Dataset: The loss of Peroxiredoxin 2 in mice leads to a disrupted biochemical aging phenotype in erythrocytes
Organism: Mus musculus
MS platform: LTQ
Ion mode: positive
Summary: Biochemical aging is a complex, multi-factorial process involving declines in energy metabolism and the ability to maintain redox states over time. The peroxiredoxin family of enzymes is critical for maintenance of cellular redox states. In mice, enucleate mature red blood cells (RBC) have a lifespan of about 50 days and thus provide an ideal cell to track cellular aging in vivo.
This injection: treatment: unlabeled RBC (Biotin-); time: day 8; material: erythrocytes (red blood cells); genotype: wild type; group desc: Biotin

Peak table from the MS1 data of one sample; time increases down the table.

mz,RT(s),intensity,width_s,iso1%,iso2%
766.4,353,1.8e4,6,-,-
692.3,353,1.5e4,3,-,-
464.7,353,1.3e4,2,-,-
707.9,353,1.3e4,5,-,-
817.7,353,2.6e4,2,-,-
855.4,353,2.5e4,7,-,-
170.2,353,1.9e4,9,-,-
751.7,353,1.6e4,2,-,-
512.2,353,1.6e4,2,-,-
189.2,353,1.6e4,15,-,-
901.2,353,1.4e4,2,-,-
541.2,353,1.4e4,3,-,-
760.6,353,1.3e4,5,-,-
472.3,353,1.3e4,8,-,-
739.3,353,1.2e4,2,-,-
869.8,353,9.6e3,3,-,-
623.7,354,7.0e4,5,-,-
519.8,354,5.3e4,5,-,-
437.2,354,4.4e4,4,45,-
513.4,354,3.8e4,2,-,-
926.3,354,3.6e4,4,-,-
868.0,354,3.1e4,2,-,-
183.2,354,2.5e4,5,-,-
518.8,354,1.7e4,6,-,-
515.2,354,1.1e4,5,-,-
618.3,354,1.0e4,5,-,-
821.5,354,1.0e4,4,-,-
794.8,354,7.6e4,3,-,-
404.6,354,7.4e4,2,-,-
519.5,354,4.7e4,3,-,-
713.2,354,3.1e4,3,74,-
892.0,354,3.0e4,2,-,-
493.0,354,2.8e4,4,-,-
780.9,354,2.8e4,2,-,-
773.4,354,2.7e4,2,-,-
625.9,354,2.7e4,2,-,-
520.4,354,2.6e4,5,-,-
494.1,354,2.3e4,1,-,-
719.8,354,2.0e4,7,-,-
540.2,354,1.9e4,3,-,-
614.4,354,1.6e4,3,-,-
543.3,354,1.2e4,6,-,-
562.1,354,1.1e4,2,-,-
778.4,355,6.1e4,2,33,-
463.8,355,4.9e4,3,-,-
775.6,355,3.2e4,5,-,-
476.2,355,2.9e4,5,-,-
844.2,355,2.9e4,5,-,-
644.9,355,2.6e4,5,-,-
465.2,355,2.4e4,3,-,-
310.4,355,2.2e4,3,-,-
686.3,355,1.5e4,2,70,-
727.8,355,1.4e4,3,-,-
386.4,355,1.3e4,4,-,-
776.5,355,7.3e4,3,-,-
782.9,355,6.2e4,2,60,-
371.1,355,4.5e4,2,-,-
504.4,355,3.2e4,5,-,-
843.3,355,2.4e4,9,-,-
400.3,355,2.2e4,4,-,-
502.6,355,2.0e4,3,-,-
241.2,355,2.0e4,4,-,-
538.4,355,1.5e4,6,-,-
615.5,355,1.4e4,3,-,-
752.8,355,1.2e4,3,-,-
717.3,355,1.2e4,5,-,-
718.6,355,1.2e4,3,-,-
222.2,355,1.2e4,4,-,-
387.4,355,6.4e4,3,-,-
234.1,355,5.6e4,5,-,-
896.4,355,3.5e4,3,-,-
172.2,355,3.1e4,4,-,-
469.3,355,3.0e4,3,-,-
790.5,355,2.7e4,3,-,-
877.5,355,2.4e4,5,-,-
536.3,355,2.4e4,5,-,-
428.3,355,2.3e4,3,-,-
875.7,355,2.2e4,3,-,-
182.1,355,2.2e4,22,-,-
878.5,355,2.2e4,2,-,-
372.2,355,2.1e4,5,-,-
590.3,355,1.8e4,3,-,-
380.1,355,1.8e4,4,-,-
253.6,355,1.6e4,6,-,-
481.3,355,1.5e4,4,-,-
771.5,355,1.4e4,6,-,-
518.1,355,1.4e4,7,-,-
597.2,355,1.3e4,5,-,-
744.6,355,1.2e4,3,-,-
710.3,355,1.2e4,4,-,-
769.7,355,1.1e4,3,-,-
270.2,355,9.6e3,5,-,-
377.3,356,3.9e4,4,-,-
955.6,356,2.7e4,5,79,-
295.7,356,2.6e4,6,-,-
779.8,356,2.4e4,4,-,-
846.9,356,1.9e4,5,-,-
480.2,356,1.7e4,5,-,-
637.5,356,1.6e4,3,-,-
912.3,356,1.6e4,3,-,-
